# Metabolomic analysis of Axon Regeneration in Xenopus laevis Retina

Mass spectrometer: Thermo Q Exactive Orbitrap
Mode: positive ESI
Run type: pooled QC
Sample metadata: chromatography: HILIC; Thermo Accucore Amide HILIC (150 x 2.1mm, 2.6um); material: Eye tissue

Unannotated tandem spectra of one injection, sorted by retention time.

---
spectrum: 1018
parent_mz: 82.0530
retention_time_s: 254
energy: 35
peak_mz: [53.9981, 54.0345, 55.0015, 55.0379, 55.0549, 65.0392, 66.9092, 67.0422, 80.0500, 82.0530]
h: [207, 206, 171, 318, 108, 315, 50, 1000, 364, 277]

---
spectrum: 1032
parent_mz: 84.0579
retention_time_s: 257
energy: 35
peak_mz: [54.9077, 61.9745, 68.0798]
h: [940, 993, 1000]

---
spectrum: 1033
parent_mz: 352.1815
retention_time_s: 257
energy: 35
peak_mz: [74.0970, 219.0564, 279.0927]
h: [1000, 83, 986]

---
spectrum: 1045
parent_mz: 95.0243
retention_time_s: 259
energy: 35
peak_mz: [53.9982, 54.0345]
h: [87, 1000]

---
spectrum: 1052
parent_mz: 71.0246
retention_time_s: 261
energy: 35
peak_mz: [57.8645]
h: [1000]

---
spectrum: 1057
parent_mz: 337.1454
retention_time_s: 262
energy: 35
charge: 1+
peak_mz: [59.0611, 126.1277, 279.0927]
h: [1000, 44, 188]

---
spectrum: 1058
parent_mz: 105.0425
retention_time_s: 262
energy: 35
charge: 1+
peak_mz: [54.9408, 60.0815, 61.0848, 64.0164, 64.0188, 67.8977, 91.8636, 92.9954, 105.0450]
h: [284, 594, 391, 1000, 484, 238, 406, 279, 442]

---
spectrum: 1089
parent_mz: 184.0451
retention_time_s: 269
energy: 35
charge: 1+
peak_mz: [54.9656, 59.0611, 74.0969, 75.1002, 84.0812, 94.8629, 102.0916, 125.1071, 172.1409]
h: [324, 510, 1000, 472, 473, 338, 764, 727, 343]

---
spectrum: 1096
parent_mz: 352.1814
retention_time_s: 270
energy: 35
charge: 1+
peak_mz: [74.0970, 91.8628, 219.0563, 279.0928]
h: [1000, 42, 138, 745]

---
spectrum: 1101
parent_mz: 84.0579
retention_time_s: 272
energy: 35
peak_mz: [54.9753, 55.0232, 55.0727, 59.0498, 67.0549, 84.0578]
h: [620, 830, 675, 938, 1000, 886]

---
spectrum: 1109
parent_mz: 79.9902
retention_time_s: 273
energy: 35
peak_mz: [53.0029, 56.6286, 60.6103, 67.4472, 69.4535, 70.5967, 75.7143]
h: [1000, 244, 210, 251, 201, 228, 219]

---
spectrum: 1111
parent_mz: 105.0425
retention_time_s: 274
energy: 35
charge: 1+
peak_mz: [59.0692, 60.0815, 61.0848, 64.0164, 91.8633]
h: [96, 726, 1000, 197, 106]

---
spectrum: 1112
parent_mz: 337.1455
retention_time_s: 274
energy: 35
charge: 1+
peak_mz: [59.0611, 279.0927]
h: [1000, 209]

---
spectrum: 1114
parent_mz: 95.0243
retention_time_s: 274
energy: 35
peak_mz: [53.9982, 54.0346]
h: [104, 1000]

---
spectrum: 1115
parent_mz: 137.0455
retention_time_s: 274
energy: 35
peak_mz: [56.9063, 61.9209, 93.9750, 96.0447, 137.0454]
h: [66, 75, 94, 234, 1000]

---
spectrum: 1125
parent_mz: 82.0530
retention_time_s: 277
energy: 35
peak_mz: [53.9981, 54.0345, 54.9544, 55.0015, 55.0379, 55.0549, 65.0392, 67.0423, 80.0500]
h: [172, 110, 42, 176, 259, 225, 381, 1000, 453]

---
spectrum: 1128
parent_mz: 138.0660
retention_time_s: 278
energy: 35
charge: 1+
peak_mz: [54.0116, 69.9500, 82.0655, 91.1136, 91.8636, 97.0763, 111.0487, 120.0807]
h: [407, 320, 446, 830, 666, 1000, 321, 459]

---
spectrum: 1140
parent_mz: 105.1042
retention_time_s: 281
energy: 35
peak_mz: [59.0692, 60.0815, 61.0848]
h: [85, 744, 1000]

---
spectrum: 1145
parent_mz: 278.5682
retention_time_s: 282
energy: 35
peak_mz: [53.0392, 154.0774, 184.0336, 185.0416, 186.0497, 187.0531, 201.0461, 219.0565]
h: [92, 278, 49, 194, 240, 46, 206, 1000]

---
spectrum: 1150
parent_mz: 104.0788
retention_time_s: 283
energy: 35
peak_mz: [58.0658, 60.0815]
h: [97, 1000]

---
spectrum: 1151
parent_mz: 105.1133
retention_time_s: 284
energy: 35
peak_mz: [60.0815, 61.0848, 105.1105]
h: [45, 62, 1000]

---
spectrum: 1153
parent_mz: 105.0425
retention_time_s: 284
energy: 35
peak_mz: [58.0658, 59.0691, 60.0815, 61.0848]
h: [87, 104, 744, 1000]

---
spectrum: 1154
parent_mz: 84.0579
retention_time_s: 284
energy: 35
peak_mz: [72.0663, 75.9697, 80.9685, 84.0578]
h: [891, 1000, 959, 857]

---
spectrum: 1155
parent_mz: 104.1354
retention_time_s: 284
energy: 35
peak_mz: [58.0658, 60.0815]
h: [93, 1000]

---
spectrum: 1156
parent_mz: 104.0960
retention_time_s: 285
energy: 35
peak_mz: [58.0658, 60.0815]
h: [96, 1000]

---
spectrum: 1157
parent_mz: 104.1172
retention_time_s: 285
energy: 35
peak_mz: [58.0658, 60.0815]
h: [100, 1000]

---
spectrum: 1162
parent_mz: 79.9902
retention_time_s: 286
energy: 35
peak_mz: [53.0029, 53.6968, 53.9982, 54.3241, 54.9583, 58.2931, 61.1518, 66.7403, 68.5479, 70.5362, 72.3812, 75.3646, 75.7780]
h: [1000, 254, 271, 216, 313, 231, 220, 259, 261, 264, 245, 264, 274]

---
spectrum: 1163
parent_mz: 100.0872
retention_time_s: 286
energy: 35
peak_mz: [55.0549, 59.0611, 83.0860]
h: [60, 1000, 198]

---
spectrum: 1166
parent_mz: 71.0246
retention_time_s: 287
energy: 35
peak_mz: [60.4998, 61.9144, 61.9161, 62.0445, 65.3744, 66.9452]
h: [800, 756, 1000, 899, 770, 863]

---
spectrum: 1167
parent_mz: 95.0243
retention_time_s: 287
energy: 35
peak_mz: [53.9982, 54.0346]
h: [99, 1000]

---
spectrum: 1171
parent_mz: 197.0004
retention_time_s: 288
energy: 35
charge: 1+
peak_mz: [55.0546, 58.0659, 83.0860, 91.8623, 114.1279, 138.0291, 156.1382]
h: [352, 830, 533, 502, 1000, 381, 871]

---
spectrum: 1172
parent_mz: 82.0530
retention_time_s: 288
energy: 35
peak_mz: [53.9982, 54.0345, 55.0015, 55.0379, 55.0550, 65.0392, 67.0423, 80.0500]
h: [51, 61, 56, 67, 195, 277, 1000, 424]

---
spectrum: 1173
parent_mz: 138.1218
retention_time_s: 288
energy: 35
peak_mz: [74.0872, 91.1136, 138.1218]
h: [66, 1000, 41]

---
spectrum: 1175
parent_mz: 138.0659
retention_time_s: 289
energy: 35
peak_mz: [74.0872, 91.1136]
h: [88, 1000]

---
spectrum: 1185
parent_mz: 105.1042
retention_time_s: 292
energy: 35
peak_mz: [59.0692, 60.0815, 61.0848]
h: [84, 678, 1000]

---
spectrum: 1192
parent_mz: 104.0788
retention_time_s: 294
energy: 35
peak_mz: [58.0658, 60.0815]
h: [95, 1000]

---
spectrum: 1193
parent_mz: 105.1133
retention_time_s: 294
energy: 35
peak_mz: [59.0691, 60.0815, 61.0848, 105.1105]
h: [5, 43, 64, 1000]

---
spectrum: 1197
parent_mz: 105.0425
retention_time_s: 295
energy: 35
peak_mz: [59.0692, 60.0815, 61.0848]
h: [88, 766, 1000]

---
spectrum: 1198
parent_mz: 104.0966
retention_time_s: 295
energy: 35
peak_mz: [58.0658, 60.0815]
h: [91, 1000]

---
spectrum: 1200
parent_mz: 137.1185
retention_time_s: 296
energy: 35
peak_mz: [73.0839, 74.0872, 90.1103, 91.1136, 92.0580, 96.9221]
h: [68, 76, 844, 1000, 40, 61]

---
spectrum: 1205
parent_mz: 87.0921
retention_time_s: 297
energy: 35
peak_mz: [55.0370, 64.0554, 70.0658, 77.8990, 87.0922]
h: [162, 238, 483, 204, 1000]

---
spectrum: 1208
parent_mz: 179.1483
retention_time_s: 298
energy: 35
peak_mz: [91.1136, 138.1218]
h: [1000, 337]

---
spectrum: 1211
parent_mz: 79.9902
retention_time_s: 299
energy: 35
peak_mz: [53.0029, 53.9982, 63.4864, 70.2567, 71.1602, 74.4484]
h: [1000, 524, 386, 414, 438, 395]

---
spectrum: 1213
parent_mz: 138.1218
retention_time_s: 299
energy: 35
peak_mz: [74.0872, 91.1136, 138.1217]
h: [76, 1000, 44]

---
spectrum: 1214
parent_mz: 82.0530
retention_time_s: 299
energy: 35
peak_mz: [53.9982, 54.0345, 55.0015, 55.0379, 55.0549, 65.0392, 67.0423, 80.0500]
h: [55, 83, 59, 110, 121, 293, 1000, 334]

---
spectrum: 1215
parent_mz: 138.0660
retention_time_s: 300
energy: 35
peak_mz: [74.0872, 91.1136]
h: [92, 1000]

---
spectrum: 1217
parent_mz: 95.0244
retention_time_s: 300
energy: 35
peak_mz: [53.9982, 54.0346]
h: [153, 1000]

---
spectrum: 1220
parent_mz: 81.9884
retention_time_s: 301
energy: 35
peak_mz: [53.9982, 54.0345, 55.0379, 55.0550, 65.0392, 67.0423, 80.0500]
h: [57, 62, 76, 183, 195, 1000, 297]

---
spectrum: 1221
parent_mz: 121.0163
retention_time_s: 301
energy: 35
peak_mz: [57.6156, 65.8116, 70.6567, 73.1740, 80.0499, 80.8007, 81.0116, 86.1501, 87.7026, 87.7053, 87.7095, 94.0899, 110.3039, 110.4396]
h: [296, 344, 359, 312, 695, 341, 451, 333, 364, 1000, 418, 348, 309, 396]

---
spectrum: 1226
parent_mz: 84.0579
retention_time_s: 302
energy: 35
peak_mz: [67.0549, 73.0863, 73.9456, 77.9101, 80.9641]
h: [1000, 738, 719, 731, 896]

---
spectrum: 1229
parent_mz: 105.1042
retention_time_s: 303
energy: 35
peak_mz: [59.0691, 60.0815, 61.0848, 64.0164]
h: [104, 679, 1000, 184]

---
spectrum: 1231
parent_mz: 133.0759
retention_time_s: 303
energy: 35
peak_mz: [50.8953, 52.9274, 54.9386, 86.0968, 87.1002, 91.1134, 133.0758]
h: [25, 29, 24, 54, 159, 39, 1000]

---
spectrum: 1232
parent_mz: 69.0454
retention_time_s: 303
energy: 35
peak_mz: [52.9275, 62.0186, 62.0325, 69.0453]
h: [7, 8, 9, 1000]

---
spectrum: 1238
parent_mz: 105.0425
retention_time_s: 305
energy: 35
peak_mz: [58.0658, 60.0815, 61.0848, 64.0164]
h: [85, 725, 1000, 150]

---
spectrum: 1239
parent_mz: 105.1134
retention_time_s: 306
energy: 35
peak_mz: [58.0658, 59.0692, 60.0815, 61.0848, 64.0164, 88.0763, 105.1106]
h: [5, 6, 45, 69, 20, 5, 1000]

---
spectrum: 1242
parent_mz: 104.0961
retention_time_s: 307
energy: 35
peak_mz: [58.0658, 60.0815]
h: [82, 1000]

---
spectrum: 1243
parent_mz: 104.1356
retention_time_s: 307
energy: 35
peak_mz: [58.0658, 60.0815]
h: [95, 1000]

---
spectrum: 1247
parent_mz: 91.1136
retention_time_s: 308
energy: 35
peak_mz: [50.0159, 69.9876, 73.0847, 74.0872, 91.1135]
h: [87, 107, 457, 1000, 1000]

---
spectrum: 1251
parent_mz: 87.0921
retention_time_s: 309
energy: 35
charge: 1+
peak_mz: [62.0233, 70.0658, 87.0921]
h: [235, 449, 1000]

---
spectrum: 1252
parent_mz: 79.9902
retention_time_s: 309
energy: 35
peak_mz: [53.0029, 54.3180, 54.7516, 54.9278, 54.9520, 58.5137, 62.0086, 64.1606, 70.5952, 71.8995, 74.6806, 75.1032]
h: [694, 666, 664, 658, 650, 659, 909, 871, 1000, 719, 708, 824]

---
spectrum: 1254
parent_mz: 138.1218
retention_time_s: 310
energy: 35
peak_mz: [74.0872, 91.1136]
h: [84, 1000]

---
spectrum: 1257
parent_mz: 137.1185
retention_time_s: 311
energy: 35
peak_mz: [53.0323, 62.0239, 81.0238, 90.1102, 91.1135, 91.8630]
h: [314, 401, 432, 617, 1000, 390]

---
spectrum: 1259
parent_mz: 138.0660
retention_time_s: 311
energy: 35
peak_mz: [74.0873, 91.1136]
h: [81, 1000]

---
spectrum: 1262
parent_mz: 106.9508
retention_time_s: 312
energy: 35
peak_mz: [51.1758, 62.0798, 64.8964, 68.1641, 69.6883, 70.7631, 79.5995, 79.6447, 87.7095, 87.7136, 89.0794, 94.1654, 96.2081, 100.6755]
h: [377, 516, 513, 409, 415, 479, 526, 434, 474, 1000, 673, 564, 445, 450]

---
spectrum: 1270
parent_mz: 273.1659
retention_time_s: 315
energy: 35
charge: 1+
peak_mz: [55.0022, 61.9105, 66.9739, 82.9453, 93.9775, 96.9221, 128.1061, 196.1166, 220.9377, 232.1146, 243.0711, 273.1665]
h: [8, 8, 6, 9, 8, 9, 7, 7, 8, 14, 8, 1000]

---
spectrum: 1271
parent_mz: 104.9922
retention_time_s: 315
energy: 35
peak_mz: [58.0658, 60.0815, 61.0848, 64.0164]
h: [95, 1000, 301, 153]

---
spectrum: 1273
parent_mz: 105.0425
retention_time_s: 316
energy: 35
peak_mz: [60.0814, 61.0848, 64.0164]
h: [639, 1000, 885]

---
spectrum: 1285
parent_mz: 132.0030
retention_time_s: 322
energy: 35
peak_mz: [64.0285, 90.9771, 91.8624, 110.1447]
h: [327, 1000, 595, 438]

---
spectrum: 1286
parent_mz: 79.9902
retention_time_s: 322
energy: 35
peak_mz: [52.4218, 53.4574, 55.4814, 62.0459, 62.0607, 65.2747, 66.9437, 67.9841, 70.5938, 70.5961, 72.1903, 77.8009]
h: [823, 679, 852, 914, 1000, 991, 880, 819, 894, 972, 877, 955]

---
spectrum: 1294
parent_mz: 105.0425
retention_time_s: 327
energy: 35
peak_mz: [59.0692, 60.0815, 61.0848, 64.0164]
h: [113, 722, 1000, 719]

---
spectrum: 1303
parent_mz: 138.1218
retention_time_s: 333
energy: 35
peak_mz: [54.9457, 57.0385, 62.0216, 78.9693, 91.1136]
h: [260, 212, 206, 210, 1000]

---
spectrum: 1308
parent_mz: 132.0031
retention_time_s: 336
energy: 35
peak_mz: [54.9309, 55.0081, 64.0224, 65.0685, 81.0655, 86.0969, 91.8622, 103.0779, 109.8851]
h: [767, 904, 654, 571, 1000, 743, 862, 870, 812]

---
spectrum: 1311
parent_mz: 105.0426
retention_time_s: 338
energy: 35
peak_mz: [60.0815, 61.0848, 62.0185, 62.9822, 64.0164]
h: [669, 957, 128, 127, 1000]

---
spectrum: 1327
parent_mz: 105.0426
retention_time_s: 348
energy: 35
peak_mz: [58.9551, 60.0815, 61.0848, 61.9294, 64.0164, 65.9252, 72.9071, 79.9807, 80.9994, 93.9412]
h: [215, 707, 1000, 233, 498, 312, 254, 245, 269, 238]

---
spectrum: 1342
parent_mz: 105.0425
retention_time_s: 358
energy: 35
peak_mz: [57.0175, 60.0815, 64.0164, 91.8632]
h: [327, 575, 1000, 773]

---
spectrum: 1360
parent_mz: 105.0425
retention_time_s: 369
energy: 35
peak_mz: [54.9965, 91.8619, 94.0083, 102.9860]
h: [723, 867, 1000, 878]

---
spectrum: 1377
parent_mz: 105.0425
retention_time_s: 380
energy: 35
peak_mz: [60.0814, 61.0848, 61.9125, 64.0164]
h: [640, 1000, 421, 992]

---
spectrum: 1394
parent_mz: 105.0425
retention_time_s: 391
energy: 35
peak_mz: [53.0109, 54.9264, 62.0427, 62.0443, 98.9360]
h: [697, 922, 971, 1000, 995]

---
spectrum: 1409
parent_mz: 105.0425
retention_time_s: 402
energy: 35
peak_mz: [59.0597, 61.9300, 64.0164]
h: [781, 771, 1000]

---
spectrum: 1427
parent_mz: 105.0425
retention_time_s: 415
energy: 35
peak_mz: [60.0815, 61.9112, 63.9183, 81.0143]
h: [1000, 719, 886, 951]

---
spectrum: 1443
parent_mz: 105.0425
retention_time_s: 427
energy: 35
peak_mz: [62.0237, 62.4501, 67.7595, 69.1819, 73.4371, 80.7500, 87.7065, 87.7092]
h: [433, 486, 463, 460, 502, 453, 1000, 540]

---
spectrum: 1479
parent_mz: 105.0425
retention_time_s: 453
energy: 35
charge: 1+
peak_mz: [54.9356, 54.9412, 58.9718, 59.0319, 62.0251, 81.0281, 93.9583]
h: [862, 968, 885, 874, 874, 991, 1000]

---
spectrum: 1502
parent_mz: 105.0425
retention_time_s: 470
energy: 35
peak_mz: [50.0407, 56.0477, 61.9943, 62.0938, 65.9302, 69.8988, 71.8968, 91.0475, 94.0441]
h: [656, 761, 614, 868, 627, 638, 646, 1000, 651]

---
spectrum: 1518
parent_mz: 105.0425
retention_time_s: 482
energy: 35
peak_mz: [61.9971, 62.0210, 72.0734]
h: [689, 1000, 780]

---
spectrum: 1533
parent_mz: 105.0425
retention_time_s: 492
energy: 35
peak_mz: [53.9619, 62.9663, 70.9882, 72.8749, 95.0667, 102.0746]
h: [704, 972, 846, 794, 1000, 898]

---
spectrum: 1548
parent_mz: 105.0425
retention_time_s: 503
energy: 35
peak_mz: [52.9533, 53.0305, 57.0773, 60.0743, 62.0281, 64.0164, 91.8627, 93.9689, 94.0210]
h: [305, 329, 336, 374, 351, 1000, 503, 436, 523]

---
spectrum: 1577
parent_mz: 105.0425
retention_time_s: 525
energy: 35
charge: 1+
peak_mz: [50.0536, 84.9623, 93.9280, 94.1127, 98.8861]
h: [751, 857, 1000, 801, 922]

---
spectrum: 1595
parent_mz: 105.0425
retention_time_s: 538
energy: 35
peak_mz: [62.0838, 73.0252, 91.8632]
h: [884, 1000, 994]

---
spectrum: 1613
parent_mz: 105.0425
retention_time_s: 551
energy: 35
peak_mz: [65.1531, 77.9456, 86.7527, 87.6938, 87.6963, 90.3868, 93.7910, 94.2432]
h: [333, 357, 356, 446, 1000, 370, 456, 475]

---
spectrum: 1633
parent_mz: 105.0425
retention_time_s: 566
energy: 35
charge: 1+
peak_mz: [52.1982, 52.7669, 61.9609, 61.9920, 67.1914, 70.5490, 75.8190, 77.3057, 79.2352, 80.8202, 87.7110, 87.7132, 94.2831]
h: [445, 392, 536, 405, 444, 525, 444, 534, 486, 470, 1000, 700, 514]

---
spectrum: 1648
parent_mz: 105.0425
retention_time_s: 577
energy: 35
peak_mz: [57.4108, 60.4355, 62.4702, 68.6618, 70.5754, 71.2696, 72.0944, 73.6103, 77.9761, 81.0705, 87.7076, 92.7403]
h: [445, 376, 379, 406, 384, 407, 369, 368, 391, 473, 1000, 399]
